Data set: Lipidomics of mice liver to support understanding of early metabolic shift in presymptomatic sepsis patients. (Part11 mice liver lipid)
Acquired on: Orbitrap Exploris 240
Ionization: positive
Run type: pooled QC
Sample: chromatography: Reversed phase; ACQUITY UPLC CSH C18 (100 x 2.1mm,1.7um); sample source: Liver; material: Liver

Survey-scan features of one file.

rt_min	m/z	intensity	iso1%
9.53	892.215	2.6e5	-
9.53	785.643	1.9e5	-
9.54	922.216	4.5e5	91
9.54	956.281	3.5e5	54
9.54	955.284	3.5e5	-
9.54	350.893	2.5e5	-
9.54	801.161	1.8e5	-
9.55	612.183	1.3e6	43
9.55	898.181	5.1e5	-
9.56	762.545	1.8e6	51
9.56	690.263	3.1e5	-
9.56	288.922	2.0e5	-
9.57	983.313	2.3e5	-
9.57	812.545	2.0e5	-
9.58	753.560	5.3e5	-
9.61	596.574	5.9e5	-
9.61	371.240	5.2e5	-
9.61	1045.204	2.1e5	-
9.61	863.638	2.0e5	-
9.62	597.595	8.4e5	41
9.62	583.579	3.8e5	-
9.62	582.555	3.5e5	-
9.62	821.629	3.1e5	-
9.62	764.552	3.1e5	-
9.62	361.366	1.8e5	-
9.63	1320.079	2.9e5	128
9.64	768.553	1.3e6	-
9.64	797.620	4.6e5	-
9.64	1076.028	3.2e5	104
9.65	963.540	2.3e5	-
9.66	732.590	1.4e6	45
9.66	816.588	7.8e5	-
9.66	228.105	2.4e5	-
9.68	829.576	1.1e6	89
9.68	901.576	8.6e5	-
9.68	769.555	7.9e5	-
9.68	720.552	6.0e5	-
9.68	1105.167	4.5e5	-
9.69	850.563	1.7e6	-
9.69	822.090	1.6e6	52
9.69	817.582	6.1e5	-
9.69	924.268	4.3e5	-
9.69	796.571	4.3e5	-
9.69	869.654	3.9e5	-
9.70	966.560	9.9e5	-
9.70	1226.382	8.4e5	93
9.70	812.706	6.8e5	-
9.70	892.543	6.1e5	63
9.70	863.564	4.3e5	112
9.70	925.273	4.1e5	-
9.70	968.564	4.0e5	86
9.70	304.300	2.8e5	-
9.71	900.571	1.4e6	-
9.71	424.778	1.2e6	36
9.71	820.548	5.8e5	100
9.71	202.898	3.7e5	-
9.73	833.087	1.5e6	-
9.73	821.588	1.5e6	53
9.73	202.653	9.6e5	24
9.73	1260.372	6.2e5	-
9.73	815.615	6.1e5	-
9.73	806.570	5.5e5	-
9.73	810.096	5.3e5	-
9.73	1237.883	5.3e5	-
9.73	757.621	4.7e5	-
9.73	202.647	4.3e5	-
9.73	1106.173	3.7e5	-
9.73	484.385	2.4e5	-
9.74	894.556	1.7e6	61
9.74	203.086	1.2e6	-
9.74	1214.886	5.8e5	-
9.74	818.077	5.6e5	-
9.74	1225.850	5.0e5	-
9.74	202.904	4.7e5	-
9.74	883.687	4.5e5	-
9.74	930.547	4.2e5	-
9.74	1104.169	3.5e5	-
9.74	202.775	2.4e5	-
9.75	818.609	9.4e5	58
9.75	830.503	7.2e5	-
9.75	1249.376	5.3e5	-
9.75	1234.869	5.0e5	-
9.75	227.450	3.7e5	-
9.75	700.526	3.5e5	-
9.75	821.089	3.4e5	-
9.75	489.757	2.7e5	-
9.75	388.254	2.3e5	-
9.76	1260.881	7.5e5	119
9.76	865.640	4.9e5	-
9.76	745.594	2.9e5	-
9.76	788.568	2.4e5	-
9.77	786.506	8.1e5	-
9.77	890.538	6.6e5	-
9.77	836.513	4.4e5	-
9.77	1275.871	3.9e5	-
9.77	468.389	3.8e5	-
9.77	898.567	3.5e5	-
9.78	824.555	1.5e6	49
9.78	994.557	7.4e5	56
9.78	851.561	7.4e5	-
